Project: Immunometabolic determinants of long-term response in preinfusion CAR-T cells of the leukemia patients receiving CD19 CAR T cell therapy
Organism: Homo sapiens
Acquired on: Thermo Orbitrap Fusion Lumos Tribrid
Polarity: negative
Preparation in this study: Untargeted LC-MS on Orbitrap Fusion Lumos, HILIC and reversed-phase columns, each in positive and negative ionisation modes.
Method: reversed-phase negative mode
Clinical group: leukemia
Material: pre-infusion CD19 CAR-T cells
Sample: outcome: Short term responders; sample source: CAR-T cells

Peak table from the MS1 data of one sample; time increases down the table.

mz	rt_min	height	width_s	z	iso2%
116.933	1.67	8.1e4	28	-	-
731.097	1.67	6.9e4	2	-	-
496.945	1.67	6.4e4	3	-	-
207.051	1.67	5.6e4	97	-	-
205.028	1.67	5.0e4	2	-	-
461.976	1.68	2.9e5	4	1	13
134.895	1.68	2.3e5	22	-	-
118.927	1.68	1.9e5	7	-	-
460.968	1.68	1.1e5	4	-	-
128.035	1.68	1.1e5	9	-	-
420.010	1.68	8.5e4	4	-	-
488.999	1.68	7.2e4	3	-	-
482.010	1.68	7.2e4	4	-	-
122.894	1.69	1.0e5	3	-	-
201.040	1.70	3.5e5	3	-	-
159.860	1.70	3.2e5	11	-	-
146.983	1.70	2.7e5	6	-	-
223.918	1.70	2.4e5	6	-	-
115.921	1.70	2.1e5	8	-	-
178.921	1.70	1.8e5	6	-	-
208.983	1.70	1.7e5	6	-	-
239.913	1.70	1.4e5	6	-	-
255.822	1.70	1.3e5	9	-	-
257.819	1.70	1.3e5	10	-	-
202.052	1.70	1.1e5	3	-	-
228.942	1.70	9.4e4	6	-	-
148.980	1.70	9.1e4	6	-	-
202.476	1.70	9.0e4	2	-	-
173.963	1.70	8.8e4	4	-	-
218.982	1.70	7.9e4	6	-	-
225.915	1.70	7.5e4	7	-	-
190.950	1.70	6.2e4	6	-	-
187.978	1.70	5.9e4	4	-	-
172.947	1.70	5.3e4	6	-	-
141.913	1.70	5.2e4	11	-	-
211.894	1.70	5.2e4	6	-	-
422.896	1.70	5.1e4	4	-	-
161.857	1.70	5.1e4	9	-	-
232.975	1.70	5.0e4	5	-	-
501.969	1.70	5.0e4	4	-	-
188.950	1.71	2.2e5	7	-	-
202.099	1.71	1.6e5	3	-	-
259.872	1.71	1.3e5	6	-	-
144.960	1.71	1.1e5	6	-	-
217.883	1.71	9.0e4	6	-	-
132.868	1.71	7.8e4	20	-	-
189.957	1.71	6.4e4	7	-	-
350.875	1.71	5.9e4	7	-	-
169.900	1.71	5.5e4	6	-	-
174.041	1.79	1.0e5	7	-	-
115.921	1.81	2.2e5	3	-	-
118.927	1.81	1.7e5	4	-	-
202.048	1.81	7.0e4	3	-	-
203.843	1.82	6.1e4	13	-	-
127.870	1.83	3.3e5	19	-	-
445.957	1.83	3.2e5	8	-	-
114.934	1.83	2.9e5	12	-	-
135.902	1.83	2.6e5	15	-	-
241.892	1.83	2.5e5	15	-	-
197.903	1.83	2.4e5	13	-	-
173.926	1.83	1.6e5	16	-	-
202.100	1.83	1.5e5	3	-	-
161.850	1.83	1.4e5	13	-	-
163.847	1.83	1.4e5	13	-	-
129.936	1.83	1.2e5	12	-	-
119.908	1.83	1.2e5	14	-	-
236.929	1.83	1.1e5	13	-	-
219.863	1.83	1.0e5	13	-	-
342.825	1.83	1.0e5	12	-	-
163.898	1.83	9.9e4	14	-	-
187.874	1.83	9.7e4	13	-	-
460.968	1.83	9.1e4	4	-	-
513.945	1.83	9.0e4	8	1	-
137.899	1.83	8.1e4	20	-	-
506.973	1.83	7.8e4	5	-	-
121.030	1.83	7.7e4	62	-	-
435.928	1.83	7.4e4	7	1	-
189.871	1.83	7.1e4	13	-	-
466.999	1.83	6.2e4	7	-	-
223.902	1.83	5.4e4	13	-	-
129.867	1.83	5.3e4	20	-	-
446.965	1.84	3.4e5	8	1	14
112.999	1.84	2.6e5	8	-	-
808.313	1.84	9.6e4	15	-	-
404.999	1.84	8.2e4	8	-	-
445.017	1.84	7.6e4	8	-	-
710.099	1.84	6.4e4	3	-	-
437.010	1.84	6.4e4	7	-	-
695.088	1.84	6.2e4	2	-	-
297.827	1.84	5.4e4	13	-	-
202.056	1.85	2.2e5	7	-	-
114.934	1.87	2.5e5	3	-	-
188.913	1.89	5.6e4	18	-	-
306.077	1.91	1.4e5	6	1	-
202.044	1.91	6.6e4	6	-	-
410.813	1.91	5.4e4	13	-	-
147.030	1.92	9.4e4	7	-	-
194.925	1.93	5.3e4	13	-	-
112.999	1.95	2.4e5	11	-	-
202.057	1.95	1.3e5	3	-	-
309.857	1.95	9.2e4	7	-	-
229.875	1.95	6.0e4	13	-	-
159.894	1.95	5.0e4	23	-	-
352.854	1.96	3.2e5	13	-	-
114.934	1.96	2.7e5	22	-	-
261.851	1.96	2.7e5	13	-	-
115.921	1.96	2.5e5	11	1	-
227.894	1.96	2.4e5	13	-	-
233.931	1.96	1.6e5	13	-	-
420.842	1.96	1.4e5	7	-	-
307.856	1.96	1.4e5	13	-	-
111.020	1.96	1.1e5	9	-	-
239.903	1.96	1.0e5	13	-	-
146.924	1.96	9.2e4	15	-	-
199.901	1.96	7.6e4	13	-	-
219.846	1.96	7.5e4	15	-	-
179.936	1.96	6.7e4	13	-	-
101.941	1.96	6.5e4	20	-	-
329.839	1.96	6.4e4	13	-	-
205.935	1.96	5.6e4	13	-	-
102.949	1.96	5.5e4	17	-	-
213.873	1.96	5.3e4	13	-	-
303.914	1.96	5.3e4	7	-	-
221.842	1.96	5.2e4	15	-	-
488.829	1.96	5.1e4	13	-	-
113.021	1.99	2.0e5	2	-	-
112.015	2.00	1.1e5	3	-	-
202.099	2.01	2.6e5	3	-	-
201.683	2.01	2.1e5	8	-	-
202.477	2.01	8.8e4	8	-	-
103.920	2.01	8.1e4	2	-	-
349.898	2.01	6.5e4	11	-	-
435.062	2.02	3.7e5	7	-	-
316.953	2.02	3.5e5	8	1	-
247.957	2.02	3.2e5	8	2	-
442.014	2.02	3.0e5	7	1	-
518.903	2.02	2.8e5	8	1	13
202.049	2.02	2.7e5	2	-	-
345.934	2.02	2.7e5	9	-	-
177.035	2.02	2.5e5	7	-	-
202.056	2.02	2.4e5	2	-	-
487.974	2.02	2.3e5	8	1	-
202.473	2.02	1.9e5	7	3	-
692.974	2.02	1.8e5	6	-	-
543.935	2.02	1.6e5	7	-	-
684.026	2.02	1.6e5	6	1	-
292.014	2.02	1.5e5	6	-	-
285.015	2.02	1.5e5	8	-	-
132.039	2.02	1.4e5	7	-	-
470.465	2.02	1.4e5	7	2	-
400.020	2.02	1.4e5	6	-	-
594.898	2.02	1.2e5	7	1	-
159.977	2.02	1.1e5	8	-	-
193.983	2.02	1.1e5	8	-	-
239.944	2.02	1.1e5	9	-	-
202.106	2.02	1.1e5	10	-	-
202.113	2.02	1.0e5	2	-	-
499.929	2.02	9.7e4	7	1	-
532.898	2.02	9.5e4	7	-	-
321.908	2.02	8.8e4	8	-	-
541.987	2.02	8.8e4	7	-	-
204.974	2.02	8.5e4	9	-	-
543.093	2.02	8.5e4	4	-	-
457.044	2.02	8.3e4	6	-	-
201.352	2.02	8.2e4	3	-	-
422.002	2.02	7.0e4	6	-	-
596.005	2.02	6.9e4	4	-	-
494.926	2.02	6.7e4	7	-	-
149.993	2.02	6.0e4	8	-	-
383.859	2.02	6.0e4	10	-	-
587.898	2.02	5.9e4	8	-	-
337.986	2.02	5.6e4	6	-	-
736.938	2.02	5.5e4	7	-	-
525.924	2.02	5.5e4	6	-	-
706.008	2.02	5.3e4	6	-	-
246.959	2.02	5.2e4	8	-	-
217.027	2.02	2.8e5	8	-	-
443.003	2.02	2.7e5	7	-	-
662.045	2.02	2.0e5	6	1	-
265.967	2.02	1.9e5	8	-	-
447.018	2.02	1.9e5	6	-	-
144.991	2.02	1.9e5	7	-	-
151.056	2.02	1.7e5	7	-	-
136.892	2.02	1.5e5	9	-	-
714.956	2.02	1.3e5	6	1	-
161.993	2.02	1.3e5	9	-	-
565.917	2.02	1.1e5	7	1	-
277.968	2.02	1.1e5	8	-	-
296.970	2.02	1.1e5	8	-	-
253.004	2.02	1.1e5	8	-	-
469.000	2.02	9.5e4	7	-	-
481.457	2.02	9.3e4	4	2	-
202.043	2.02	9.0e4	7	-	-
631.115	2.02	8.7e4	5	-	-
278.998	2.02	7.2e4	8	-	-
463.996	2.02	7.1e4	6	-	-
266.034	2.02	6.7e4	6	-	-
419.934	2.02	6.6e4	6	-	-
248.965	2.02	5.8e4	8	-	-
274.986	2.02	5.6e4	10	-	-
